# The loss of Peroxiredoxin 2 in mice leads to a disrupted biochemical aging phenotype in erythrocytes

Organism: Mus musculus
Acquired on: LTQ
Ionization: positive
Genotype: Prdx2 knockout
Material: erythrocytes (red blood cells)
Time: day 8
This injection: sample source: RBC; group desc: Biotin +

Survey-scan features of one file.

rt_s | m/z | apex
273 | 713.8 | 9.1e3
274 | 552.2 | 1.1e4
274 | 341.3 | 9.9e3
274 | 541.0 | 7.9e3
274 | 563.5 | 7.9e3
274 | 551.1 | 1.5e4
274 | 413.6 | 7.3e3
274 | 268.0 | 6.8e4
274 | 210.1 | 6.6e4
274 | 208.2 | 5.0e4
274 | 232.1 | 4.1e4
274 | 455.0 | 9.2e3
274 | 626.0 | 8.3e3
274 | 619.3 | 7.7e3
274 | 428.1 | 7.6e3
274 | 558.2 | 7.5e3
274 | 565.2 | 6.8e3
275 | 267.3 | 3.5e4
275 | 296.2 | 1.4e4
275 | 564.3 | 8.5e3
275 | 233.2 | 4.1e4
275 | 573.0 | 2.6e4
275 | 293.2 | 1.4e4
275 | 375.1 | 1.3e4
275 | 465.0 | 1.1e4
275 | 743.1 | 1.0e4
276 | 373.2 | 3.9e4
276 | 372.1 | 3.6e4
276 | 374.1 | 1.8e4
276 | 466.2 | 1.6e4
276 | 371.2 | 1.6e4
276 | 328.1 | 1.6e4
276 | 757.9 | 1.3e4
276 | 276.1 | 1.2e4
276 | 536.3 | 1.2e4
276 | 468.9 | 9.4e3
276 | 468.0 | 9.0e3
276 | 456.1 | 8.1e3
276 | 578.1 | 8.0e3
276 | 569.2 | 7.2e3
276 | 459.0 | 7.1e3
276 | 584.1 | 2.3e4
276 | 327.2 | 2.0e4
276 | 306.1 | 1.5e4
276 | 467.1 | 1.1e4
276 | 457.0 | 9.0e3
276 | 376.1 | 8.5e3
276 | 284.2 | 3.1e4
276 | 599.8 | 8.9e3
276 | 598.4 | 8.0e3
276 | 464.0 | 7.8e3
276 | 580.4 | 7.1e3
277 | 338.2 | 3.4e4
277 | 596.0 | 2.2e4
277 | 312.2 | 2.0e4
277 | 339.2 | 1.4e4
277 | 453.2 | 1.3e4
277 | 644.1 | 1.0e4
277 | 415.4 | 9.0e3
277 | 611.0 | 8.8e3
277 | 337.2 | 6.7e4
277 | 270.2 | 4.0e4
277 | 606.0 | 3.8e4
277 | 399.2 | 1.4e4
277 | 266.1 | 1.3e4
277 | 414.3 | 1.2e4
277 | 400.1 | 1.2e4
277 | 644.8 | 9.5e3
277 | 422.2 | 9.1e3
277 | 424.2 | 8.7e3
277 | 512.5 | 7.7e3
277 | 379.0 | 7.6e3
277 | 438.2 | 6.8e3
278 | 313.2 | 4.7e4
278 | 413.3 | 1.9e4
278 | 420.2 | 1.6e4
278 | 345.2 | 1.3e4
278 | 398.1 | 1.1e4
278 | 432.2 | 8.7e3
278 | 597.6 | 7.4e3
278 | 207.0 | 4.2e4
278 | 267.2 | 2.8e4
278 | 261.1 | 2.7e4
278 | 246.1 | 2.6e4
278 | 329.2 | 2.3e4
278 | 425.5 | 1.6e4
278 | 408.5 | 1.5e4
278 | 291.2 | 1.2e4
278 | 613.7 | 9.1e3
278 | 589.5 | 7.6e3
279 | 628.1 | 5.1e4
279 | 618.5 | 1.5e4
279 | 352.1 | 1.5e4
279 | 116.2 | 1.4e4
279 | 623.7 | 1.4e4
279 | 608.3 | 8.7e3
279 | 604.0 | 7.5e3
279 | 435.2 | 6.7e3
279 | 629.0 | 1.3e4
279 | 404.1 | 1.3e4
279 | 634.4 | 1.2e4
279 | 619.6 | 1.1e4
279 | 538.2 | 1.1e4
279 | 467.6 | 7.4e3
279 | 482.2 | 6.9e3
279 | 639.0 | 4.5e4
279 | 640.3 | 2.6e4
279 | 635.5 | 1.6e4
279 | 132.2 | 1.3e4
279 | 631.3 | 1.1e4
279 | 626.1 | 9.2e3
279 | 523.2 | 9.1e3
279 | 406.3 | 8.5e3
279 | 448.1 | 7.8e3
280 | 650.1 | 4.2e4
280 | 645.6 | 2.4e4
280 | 407.4 | 1.8e4
280 | 643.2 | 8.4e3
280 | 167.0 | 5.7e4
280 | 661.0 | 5.1e4
280 | 656.8 | 2.3e4
280 | 648.4 | 1.3e4
280 | 662.4 | 9.1e3
280 | 351.1 | 8.7e3
281 | 245.1 | 5.8e4
281 | 241.1 | 4.6e4
281 | 240.0 | 3.6e4
281 | 242.1 | 2.2e4
281 | 534.3 | 1.2e4
281 | 416.2 | 1.1e4
281 | 381.1 | 9.6e3
281 | 535.2 | 7.4e3
281 | 282.0 | 4.0e4
281 | 541.4 | 2.0e4
281 | 673.6 | 1.6e4
281 | 543.4 | 9.7e3
281 | 652.4 | 7.4e3
282 | 683.1 | 6.9e4
282 | 551.1 | 3.0e4
282 | 678.9 | 1.6e4
282 | 309.2 | 1.4e4
282 | 685.6 | 1.1e4
282 | 408.2 | 8.8e3
282 | 504.3 | 8.2e3
282 | 450.3 | 8.1e3
282 | 833.2 | 7.6e3
282 | 694.2 | 5.4e4
282 | 558.8 | 5.4e4
282 | 411.6 | 4.5e4
282 | 550.3 | 3.0e4
282 | 410.1 | 2.0e4
282 | 681.1 | 1.4e4
282 | 404.1 | 1.3e4
282 | 405.1 | 1.2e4
282 | 562.0 | 1.1e4
282 | 545.1 | 1.1e4
282 | 449.4 | 8.1e3
282 | 567.6 | 5.6e4
282 | 315.2 | 5.1e4
282 | 413.0 | 2.0e4
282 | 461.4 | 1.9e4
282 | 222.2 | 1.9e4
282 | 565.2 | 1.2e4
282 | 681.9 | 1.0e4
282 | 691.7 | 9.0e3
282 | 406.1 | 6.7e3
283 | 716.0 | 6.8e4
283 | 568.5 | 4.6e4
283 | 705.0 | 4.5e4
283 | 707.7 | 2.2e4
283 | 560.7 | 1.3e4
283 | 377.1 | 1.2e4
283 | 562.9 | 1.1e4
283 | 620.2 | 1.0e4
283 | 353.2 | 8.8e3
283 | 365.2 | 8.1e3
283 | 577.5 | 5.6e4
283 | 445.3 | 4.3e4
283 | 578.4 | 3.5e4
283 | 711.9 | 2.2e4
283 | 718.5 | 2.1e4
283 | 723.4 | 2.1e4
283 | 566.2 | 1.9e4
283 | 573.1 | 1.9e4
283 | 570.4 | 1.6e4
283 | 703.4 | 1.5e4
283 | 344.2 | 1.4e4
283 | 423.1 | 1.1e4
283 | 553.3 | 7.2e3
283 | 698.9 | 7.1e3
284 | 548.2 | 5.1e4
284 | 582.0 | 3.4e4
284 | 722.6 | 2.7e4
284 | 591.5 | 1.7e4
284 | 741.0 | 1.6e4
284 | 733.8 | 3.2e4
284 | 585.0 | 2.5e4
284 | 600.4 | 2.0e4
284 | 729.0 | 1.3e4
284 | 364.5 | 7.0e3
284 | 378.1 | 6.7e3
285 | 749.1 | 7.1e4
285 | 760.1 | 6.1e4
285 | 489.3 | 5.7e4
285 | 744.8 | 5.3e4
285 | 177.0 | 4.1e4
285 | 740.4 | 3.5e4
285 | 589.3 | 3.0e4
285 | 592.8 | 2.3e4
285 | 732.1 | 1.6e4
285 | 408.6 | 1.6e4
285 | 466.9 | 1.4e4
285 | 398.1 | 1.2e4
285 | 363.3 | 9.4e3
285 | 356.2 | 8.3e3
285 | 455.9 | 7.9e3
285 | 437.1 | 7.7e3
285 | 608.3 | 6.2e4
285 | 761.4 | 5.3e4
285 | 755.8 | 4.5e4
285 | 601.6 | 3.1e4
285 | 747.3 | 2.8e4
285 | 770.6 | 1.8e4
285 | 605.9 | 1.7e4
285 | 752.6 | 1.3e4
285 | 503.2 | 9.0e3
285 | 606.9 | 3.7e4
285 | 766.8 | 3.3e4
285 | 510.3 | 2.1e4
285 | 778.6 | 1.3e4
285 | 768.4 | 1.2e4
285 | 348.2 | 1.1e4
285 | 393.3 | 9.1e3
285 | 414.3 | 6.8e3
286 | 533.3 | 4.8e4
286 | 619.0 | 4.5e4
286 | 527.7 | 3.9e4
286 | 788.8 | 3.7e4
286 | 615.8 | 3.3e4
286 | 773.6 | 3.2e4
286 | 520.6 | 2.5e4
286 | 769.3 | 2.3e4
286 | 524.3 | 1.2e4
286 | 774.9 | 9.7e3
286 | 525.5 | 9.2e3
286 | 535.9 | 6.3e4
286 | 795.4 | 5.1e4
286 | 784.4 | 4.5e4
286 | 624.1 | 3.7e4
286 | 538.0 | 2.2e4
286 | 517.7 | 2.0e4
286 | 787.5 | 1.0e4
286 | 358.2 | 1.0e4
286 | 406.5 | 6.7e3
287 | 636.7 | 6.0e4
287 | 653.0 | 5.5e4
287 | 307.1 | 4.5e4
287 | 644.5 | 4.0e4
287 | 539.5 | 3.7e4
287 | 532.4 | 3.2e4
287 | 536.3 | 3.1e4
287 | 534.4 | 2.9e4
287 | 410.6 | 2.4e4
287 | 524.9 | 1.7e4
287 | 308.2 | 1.7e4
287 | 780.9 | 8.4e3
287 | 765.2 | 8.1e3
287 | 806.6 | 5.5e4
287 | 650.4 | 5.1e4
287 | 642.0 | 4.7e4
287 | 811.5 | 4.2e4
287 | 546.7 | 3.4e4
287 | 810.5 | 3.0e4
287 | 660.3 | 1.8e4
287 | 802.4 | 1.3e4
287 | 390.5 | 9.7e3
287 | 816.7 | 5.4e4
287 | 651.1 | 4.7e4
287 | 840.1 | 4.1e4
287 | 547.5 | 3.9e4
287 | 824.4 | 3.0e4
287 | 546.2 | 1.9e4
287 | 436.0 | 9.0e3
287 | 430.4 | 7.4e3
288 | 554.7 | 6.5e4
288 | 668.5 | 6.2e4
288 | 832.4 | 4.2e4
288 | 160.2 | 2.2e4
288 | 303.2 | 1.5e4
288 | 836.1 | 1.5e4
288 | 831.2 | 1.3e4
288 | 803.7 | 1.0e4
288 | 570.4 | 6.4e4
288 | 272.1 | 5.1e4
288 | 846.4 | 4.3e4
288 | 266.2 | 3.8e4
288 | 277.2 | 3.0e4
288 | 412.3 | 2.1e4
288 | 856.4 | 2.0e4
288 | 862.8 | 1.8e4
288 | 316.7 | 1.0e4
288 | 439.2 | 9.5e3
289 | 585.6 | 7.1e4
289 | 577.5 | 6.4e4
289 | 857.1 | 4.3e4
289 | 598.9 | 4.3e4
289 | 884.0 | 3.0e4
289 | 853.0 | 2.6e4
289 | 333.2 | 1.5e4
289 | 868.0 | 1.5e4
289 | 342.2 | 1.3e4
289 | 592.4 | 7.0e4
289 | 715.1 | 6.5e4
289 | 694.9 | 6.2e4
289 | 877.7 | 2.7e4
289 | 588.7 | 3.6e4
289 | 523.3 | 3.4e4
290 | 729.2 | 5.5e4
290 | 921.1 | 5.0e4
290 | 894.4 | 3.7e4
290 | 519.4 | 3.2e4
290 | 901.2 | 2.7e4
290 | 447.5 | 2.5e4
290 | 921.7 | 1.7e4
290 | 621.1 | 7.1e4
290 | 542.9 | 6.8e4
290 | 641.1 | 5.0e4
290 | 759.8 | 4.0e4
290 | 544.4 | 3.5e4
290 | 282.3 | 2.6e4
290 | 943.2 | 2.4e4
290 | 540.7 | 2.2e4
290 | 530.7 | 1.5e4
291 | 228.2 | 6.9e4
291 | 553.2 | 5.6e4
291 | 768.5 | 4.7e4
291 | 776.0 | 4.4e4
291 | 565.5 | 3.1e4
291 | 412.9 | 1.7e4
291 | 552.0 | 1.2e4
291 | 424.2 | 1.1e4
291 | 648.3 | 6.1e4
291 | 558.9 | 2.6e4
291 | 785.6 | 2.2e4
291 | 664.8 | 7.1e4
291 | 807.3 | 6.7e4
291 | 811.0 | 6.4e4
291 | 670.7 | 5.3e4
291 | 572.3 | 5.1e4
291 | 831.9 | 4.9e4
291 | 698.5 | 4.7e4
291 | 526.1 | 3.3e4
292 | 578.4 | 5.2e4
292 | 708.3 | 4.4e4
292 | 506.3 | 2.9e4
292 | 685.0 | 2.7e4
292 | 679.9 | 2.6e4
292 | 461.3 | 2.2e4
292 | 453.4 | 1.8e4
292 | 501.3 | 1.1e4
292 | 460.3 | 9.5e3
292 | 712.6 | 6.5e4
292 | 611.5 | 3.7e4
292 | 717.2 | 3.7e4
292 | 867.4 | 2.6e4
292 | 688.0 | 2.3e4
292 | 459.3 | 1.9e4
292 | 856.0 | 1.7e4
292 | 122.5 | 1.0e4
293 | 740.5 | 5.0e4
293 | 759.5 | 6.8e3
293 | 644.0 | 6.9e4
293 | 653.7 | 2.5e4
293 | 580.2 | 2.0e4
293 | 663.4 | 1.6e4
293 | 737.7 | 1.4e4
293 | 140.2 | 8.7e3
293 | 230.2 | 5.8e4
293 | 193.1 | 2.1e4
293 | 662.0 | 8.5e3
294 | 423.3 | 3.2e4
294 | 604.2 | 1.8e4
294 | 446.3 | 1.4e4
294 | 434.5 | 8.7e3
294 | 350.6 | 6.8e3
294 | 416.4 | 3.0e4
294 | 343.3 | 2.9e4
294 | 435.3 | 1.1e4
295 | 404.0 | 6.8e4
295 | 412.2 | 2.3e4
295 | 648.5 | 1.5e4
295 | 474.1 | 8.8e3
295 | 409.0 | 3.1e4
295 | 658.6 | 1.6e4
295 | 697.7 | 1.4e4
295 | 656.2 | 1.3e4
295 | 119.1 | 1.2e4
295 | 660.1 | 1.2e4
295 | 632.4 | 1.2e4
295 | 451.1 | 1.1e4
